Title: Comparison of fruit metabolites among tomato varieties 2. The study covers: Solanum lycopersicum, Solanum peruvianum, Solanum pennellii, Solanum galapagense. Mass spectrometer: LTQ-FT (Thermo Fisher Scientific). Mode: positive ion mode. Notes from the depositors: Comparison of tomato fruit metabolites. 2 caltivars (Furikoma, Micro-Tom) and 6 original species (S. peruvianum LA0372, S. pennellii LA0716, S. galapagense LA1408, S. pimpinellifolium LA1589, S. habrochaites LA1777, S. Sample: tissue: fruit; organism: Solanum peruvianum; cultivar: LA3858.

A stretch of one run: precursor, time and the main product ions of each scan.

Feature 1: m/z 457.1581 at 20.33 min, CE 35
strong (>30%): 161.1355 295.0893 324.9047 358.1663 439.3815
medium (5-30%): 165.0982 256.0996 267.0875 268.0234 271.1487 285.2415 303.1312 305.1630 326.0139 328.1461 398.3250 411.2588 413.3877 420.7121 427.3110 430.0531 438.4951

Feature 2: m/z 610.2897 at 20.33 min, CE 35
strong (>30%): 397.2740 398.2623 448.2264 449.2270 578.3236 592.4308
medium (5-30%): 195.1133 196.0719 236.1791 365.1378 366.1945 368.1743 369.1790 436.2074 437.2540
weak (<5%): 174.0854 224.0792 237.1562 434.1056 435.3165 577.3237 591.6061

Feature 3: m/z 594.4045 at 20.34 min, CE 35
strong (>30%): 576.3946
medium (5-30%): 577.3589
weak (<5%): 255.2640 435.3120

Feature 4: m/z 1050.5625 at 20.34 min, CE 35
strong (>30%): 1032.4607
medium (5-30%): 432.3539 576.4916
weak (<5%): 413.8166 414.4905 594.2567 870.5100 918.3439 1014.5256

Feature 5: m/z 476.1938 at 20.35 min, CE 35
strong (>30%): 314.0779
medium (5-30%): 145.0464 177.1782 195.1908 196.1709 221.1698 281.0516 291.1144 310.0225 311.2361 350.9130 355.3892 356.3121 372.1321 379.2982 385.4128 408.2407 416.6687 440.5014 445.4320 449.3217 458.3899

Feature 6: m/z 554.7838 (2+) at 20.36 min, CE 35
strong (>30%): 230.2814 392.1768 536.2261 537.3536 542.5560 632.6812 691.4129
medium (5-30%): 363.1273 393.0706 426.0439 457.7295 466.6383 474.7151 482.0396 519.5540 520.8346 526.4915 533.1910 538.3464 677.3505 733.3965 748.2871

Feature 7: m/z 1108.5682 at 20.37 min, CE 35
strong (>30%): 1047.4822 1048.5519 1090.4651
medium (5-30%): 1089.8567
weak (<5%): 1029.5774 1030.4779 1046.5841 1072.4937

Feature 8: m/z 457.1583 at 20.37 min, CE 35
strong (>30%): 255.2965 294.7704 308.9124 315.2404 439.3123 440.1862
medium (5-30%): 259.2269 271.0292 272.1879 275.2130 277.2661 289.1688 308.1581 311.2028 325.1226 328.1455 368.2965 384.7646 387.2708 397.0668 421.4745 428.2335

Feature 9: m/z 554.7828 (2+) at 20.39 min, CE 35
strong (>30%): 392.2523 407.3090 434.4334 461.3359 474.6411 493.2112 503.8864 509.4721 536.2527 537.3125 538.2541 539.2032 542.6105 545.8134 548.0770 567.3372 580.8901 691.5485 702.3550
medium (5-30%): 335.2822 381.4017 511.1854

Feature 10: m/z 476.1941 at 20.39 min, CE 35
strong (>30%): 314.2631 458.2406
medium (5-30%): 196.1177 284.7535 308.2809 334.3547 337.2298 383.8653 384.8288 394.8881 416.6752 444.1725 459.2550 467.8863
weak (<5%): 220.0891 299.1508 347.3060 357.9289 422.6989 430.1535 442.2383 448.3643

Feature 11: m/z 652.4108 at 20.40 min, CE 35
strong (>30%): 591.4105 592.3950 634.3854
medium (5-30%): 545.3428 573.4211 574.4078 590.5891 633.4769
weak (<5%): 544.3156 605.1944

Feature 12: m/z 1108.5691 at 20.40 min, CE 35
strong (>30%): 1047.6328 1048.6384 1090.4661
medium (5-30%): 1030.4838 1046.7014 1089.8379
weak (<5%): 428.4362 429.4577 916.6014 1029.3772 1072.5538

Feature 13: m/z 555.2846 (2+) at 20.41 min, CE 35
strong (>30%): 393.3160 394.3513 537.0844 538.1741 633.9706
medium (5-30%): 230.1203 339.3058 375.9033 376.5162 382.2094 392.2443 407.1259 407.9062 433.1558 435.8553 455.4514 511.3643 517.7285 532.4693 534.1125 703.3238 740.0256

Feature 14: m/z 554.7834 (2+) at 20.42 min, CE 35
strong (>30%): 304.4859 392.3682 393.3496 423.1716 437.5983 500.0273 536.4113 537.3386 538.3493 545.1683 622.9830 632.9496 691.6806
medium (5-30%): 374.3622 482.8705 508.4998 531.5045 539.5618 548.4161 682.9169 703.4608 886.1718

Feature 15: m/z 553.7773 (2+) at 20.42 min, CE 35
strong (>30%): 392.3254 456.9617 460.7980 467.0823 489.5356 510.1567 535.3683 547.2984 570.9564 575.3464 576.1982 631.8519 632.8618 668.5013 676.3708 682.6753 690.2272 691.1232 734.6079
medium (5-30%): 408.5932 491.8109 747.0174

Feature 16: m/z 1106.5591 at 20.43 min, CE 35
strong (>30%): 1046.4021
medium (5-30%): 1028.3953 1088.4636
weak (<5%): 410.4287 428.3684 914.4241

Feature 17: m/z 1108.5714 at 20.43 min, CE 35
strong (>30%): 1047.6260 1048.4648 1090.5425
medium (5-30%): 1030.5428 1046.8798
weak (<5%): 429.3203 1029.6660 1089.6218

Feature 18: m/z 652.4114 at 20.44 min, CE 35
strong (>30%): 592.4146
medium (5-30%): 545.4153 574.3907 591.5823 634.3062

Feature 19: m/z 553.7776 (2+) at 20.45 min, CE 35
strong (>30%): 575.3926 631.9157 690.4826 733.1240
medium (5-30%): 425.7106 466.5795 468.4238 522.6257 531.8680 533.5799 536.2859 541.8566 544.5912 547.5833 630.4109 636.9528 681.5196 701.2905 701.9193 724.6760 747.6055 821.2104

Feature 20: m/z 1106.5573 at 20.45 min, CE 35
strong (>30%): 1046.4222
medium (5-30%): 1028.5054 1088.5084
weak (<5%): 410.5049 428.3782 590.4368 914.5897

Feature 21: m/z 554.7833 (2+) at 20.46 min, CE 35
strong (>30%): 361.1276 517.6638 533.2562 534.1935 536.4873 538.0683 548.5984 734.0344
medium (5-30%): 352.9415 381.2261 383.1217 393.3889 423.1575 426.6058 461.1868 483.0368 528.1656 545.2743 632.6530 690.9946 692.0840 758.0069

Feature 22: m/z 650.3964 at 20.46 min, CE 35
strong (>30%): 590.3587
medium (5-30%): 572.3719 632.3399
weak (<5%): 543.3213

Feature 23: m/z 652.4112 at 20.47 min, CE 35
strong (>30%): 592.3858
medium (5-30%): 545.3318 574.4267 634.3486

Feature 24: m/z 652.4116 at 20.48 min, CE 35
strong (>30%): 592.3840
medium (5-30%): 545.3579 574.3695 634.2983

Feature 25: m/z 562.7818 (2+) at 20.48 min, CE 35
strong (>30%): 533.3769 544.3278
medium (5-30%): 231.1636 255.3307 273.2068 274.4069 383.1609 400.0927 401.1988 423.2477 424.1259 435.2291 436.2218 462.5368 466.7357 470.4615 476.3585 502.4039 503.3624 519.5505 878.2806 1080.0099

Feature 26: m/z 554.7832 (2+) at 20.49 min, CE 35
strong (>30%): 379.2048 468.5237 488.2243 489.3216 532.8342 536.2768 537.0037 632.5037 677.1979 690.6484 702.3881
medium (5-30%): 383.1774 392.2334 423.2407 455.3936 483.0659 493.1860 527.0198 545.9732 583.3935 682.7195 748.9086

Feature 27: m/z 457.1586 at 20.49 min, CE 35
strong (>30%): 161.1421 282.2084 294.8874 325.2054 363.3710 369.3606 421.1860 425.0896 439.1429 440.3768 448.4472
medium (5-30%): 249.0163 255.2154 299.2780 309.2378 311.2269 313.3038 367.4506 396.9568 406.1276 411.0720 444.0378

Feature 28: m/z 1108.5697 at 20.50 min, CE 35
strong (>30%): 1048.4036
medium (5-30%): 1030.4363 1090.3765
weak (<5%): 1001.2742

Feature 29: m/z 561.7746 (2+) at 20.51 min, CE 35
strong (>30%): 255.2652 398.3764 399.4035
medium (5-30%): 173.3186 256.2910 273.2032 381.3220 382.4485 400.4670 542.0711
weak (<5%): 161.0913 205.0972 380.2532 435.3318 527.8663 533.1543 543.3782 544.4523 548.8412 549.7454 550.8429 635.2613

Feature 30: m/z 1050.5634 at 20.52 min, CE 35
strong (>30%): 1032.4492
medium (5-30%): 414.3854 576.3821
weak (<5%): 432.3961 594.3256

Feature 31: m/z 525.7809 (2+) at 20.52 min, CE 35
strong (>30%): 185.3023 285.1574 295.7391 363.4369 371.1502 378.3987 404.3037 424.5672 426.4937 444.3395 489.4222 493.2159 504.8332 508.3547 516.5025 567.0453 721.4738
medium (5-30%): 201.3707 447.2073 458.1544 471.8723 478.3286

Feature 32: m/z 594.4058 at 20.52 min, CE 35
strong (>30%): 576.4363
medium (5-30%): 577.2250
weak (<5%): 435.3196

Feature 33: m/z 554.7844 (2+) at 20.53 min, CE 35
strong (>30%): 294.2674 363.1589 374.4467 383.0483 392.3823 433.3188 479.0403 512.3444 523.1308 528.6542 533.2603 536.1585 537.5251 538.3536 542.7443 548.4582 576.5197 582.2744 615.8008 622.4212 639.7230 692.4451

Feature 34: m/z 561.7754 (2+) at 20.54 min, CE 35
strong (>30%): 399.3851
medium (5-30%): 255.2570 256.2948 381.4061 398.3725 400.4203
weak (<5%): 273.2131 519.3665

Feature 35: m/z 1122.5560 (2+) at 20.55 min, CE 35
strong (>30%): 1062.4082
medium (5-30%): 444.4548 606.3125 930.4761 1104.4796
weak (<5%): 415.3147 426.3579 486.2867 504.3199 666.3269 768.4029 900.2189 972.5101 990.3417 1044.4224

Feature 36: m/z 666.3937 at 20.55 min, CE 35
strong (>30%): 606.2998
medium (5-30%): 648.4196
weak (<5%): 273.1938 577.2256

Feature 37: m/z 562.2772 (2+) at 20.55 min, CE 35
strong (>30%): 398.4990 399.4002 400.3637
medium (5-30%): 255.3194 256.2366 381.4857
weak (<5%): 380.5489

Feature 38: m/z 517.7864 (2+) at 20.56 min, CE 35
strong (>30%): 147.1784 201.1033 279.3790 355.1227 356.2946 405.7823 426.2442 442.3010 496.9052 498.0864 499.4637 500.3709 698.1617
medium (5-30%): 257.4533 294.2578 320.9626 377.5700 429.5605 433.3668 455.3781 473.3168 906.3230

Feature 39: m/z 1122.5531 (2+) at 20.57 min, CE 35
strong (>30%): 1062.4124
medium (5-30%): 444.3529 606.3503 930.3170 990.4043 1104.5354
weak (<5%): 415.1987 426.3782 486.3964 504.3946 666.3112 900.4095 972.5425 1044.3733

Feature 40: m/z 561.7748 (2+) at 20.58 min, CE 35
strong (>30%): 399.3701
medium (5-30%): 255.2089 256.3344 273.1954 381.4001 398.3959 400.3408
weak (<5%): 435.2446

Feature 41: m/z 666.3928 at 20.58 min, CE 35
strong (>30%): 606.3139
medium (5-30%): 648.3170
weak (<5%): 577.2379

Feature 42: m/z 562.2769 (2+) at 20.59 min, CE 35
strong (>30%): 398.6180 399.4293 400.4502
medium (5-30%): 255.1912 256.2485 381.3719
weak (<5%): 273.3752 274.3210 382.4461 506.7150 507.9457 533.3226 541.8655 544.3255

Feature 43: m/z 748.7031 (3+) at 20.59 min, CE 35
strong (>30%): 530.6455 586.1321 688.4028 730.3052 731.3561
medium (5-30%): 293.3145 424.2022 550.3434 554.5692 568.3191 588.4256 641.3459 643.5060 674.0811 678.2249 689.0848 718.6896 811.0943 855.4629 1254.3375 1307.6476 1367.3641

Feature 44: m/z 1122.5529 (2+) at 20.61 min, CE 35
strong (>30%): 1062.3743
medium (5-30%): 444.4025 606.3846 930.5533 1104.4733
weak (<5%): 426.4461 486.4649 504.2619 570.4410 666.2874 900.4750 972.3997 990.3303 1044.4742

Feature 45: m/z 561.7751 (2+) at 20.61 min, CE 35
strong (>30%): 255.2307 399.3987
medium (5-30%): 256.2740 273.3113 285.3602 286.2592 381.4662 398.5431 400.3347 430.2021 431.6072 432.2242 435.2126 543.2211
weak (<5%): 161.0008 173.3561 284.1686 433.2302 475.0432 524.9943 542.1174 544.4415

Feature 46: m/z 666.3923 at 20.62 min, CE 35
strong (>30%): 606.3533
medium (5-30%): 648.3698
weak (<5%): 577.1271

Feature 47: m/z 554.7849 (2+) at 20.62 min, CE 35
strong (>30%): 269.9194 360.3683 382.2765 392.2038 398.4089 481.2405 494.7900 518.1527 537.3392 538.2320 541.6855 622.2286 639.8093 739.6433
medium (5-30%): 263.4709 377.1880 396.4453 432.9997 451.0338 464.7375 536.2469 691.8083

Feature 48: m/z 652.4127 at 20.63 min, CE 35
strong (>30%): 592.3914
medium (5-30%): 545.3452 574.3976 634.3123

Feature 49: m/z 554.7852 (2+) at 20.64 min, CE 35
strong (>30%): 193.0353 304.7821 306.1139 319.2211 378.5154 392.2497 423.2448 475.5700 483.6912 491.7844 495.0322 632.7116 691.1237
medium (5-30%): 221.5672 316.9030 374.4866 376.2949 379.1283 430.1545 520.4328 536.2502 539.9162

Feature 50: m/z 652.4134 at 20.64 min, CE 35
strong (>30%): 592.3594
medium (5-30%): 574.3966 634.3533
weak (<5%): 545.3375

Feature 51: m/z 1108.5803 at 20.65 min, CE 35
strong (>30%): 1048.4227
medium (5-30%): 1030.6061 1090.4034
weak (<5%): 1001.3359

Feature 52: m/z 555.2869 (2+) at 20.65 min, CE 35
strong (>30%): 394.3177
medium (5-30%): 392.1929 393.2078 423.0237 467.6542 546.8959 703.5186 747.9980
weak (<5%): 212.2684 238.2636 255.3984 302.9716 376.1064 379.2625 395.0184 404.9829 425.1463 493.2775 528.3766 533.7051 537.2271 541.1790

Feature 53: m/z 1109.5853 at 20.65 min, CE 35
strong (>30%): 1048.9575 1049.5643
medium (5-30%): 1031.5380 1091.5015
weak (<5%): 1002.3030 1030.9246

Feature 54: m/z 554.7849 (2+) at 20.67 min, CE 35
strong (>30%): 392.6959 457.8566 494.6293 511.6148
medium (5-30%): 204.1966 217.2045 298.1255 365.2491 374.2686 393.4161 399.2658 404.8893 423.1416 429.9000 440.2710 490.4108 519.5308 623.9533 677.0851 683.2195 691.3691 749.2625

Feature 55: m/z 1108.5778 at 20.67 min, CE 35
strong (>30%): 1048.4321
medium (5-30%): 1030.5020 1090.4819
weak (<5%): 430.3933 1001.3691

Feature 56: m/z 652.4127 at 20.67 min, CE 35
strong (>30%): 592.3757
medium (5-30%): 545.3903 574.4142 634.4145

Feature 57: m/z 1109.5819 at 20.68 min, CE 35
strong (>30%): 1049.3557
medium (5-30%): 1031.5071 1091.4980

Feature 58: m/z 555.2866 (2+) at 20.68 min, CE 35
strong (>30%): 394.3596
medium (5-30%): 375.9344 378.4659 392.6578 423.3110 441.3246 537.4553 691.7668
weak (<5%): 223.2405 248.3979 331.3207 344.6458 362.3048 364.9614 379.3495 398.9700 425.4734 490.7227 518.6593 519.3857

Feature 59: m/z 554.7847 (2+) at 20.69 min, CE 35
strong (>30%): 215.1034 305.2656 346.2764 363.2003 368.3814 392.3588 431.4860 452.0237 479.7758 517.8611 527.3681 529.2501 534.7521 536.3124 537.1267 540.6126 542.7657 549.9410 623.9980 633.4215 703.0179
medium (5-30%): 470.2260

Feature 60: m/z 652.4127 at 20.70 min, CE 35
strong (>30%): 592.3854
medium (5-30%): 545.3005 574.4094 634.2684
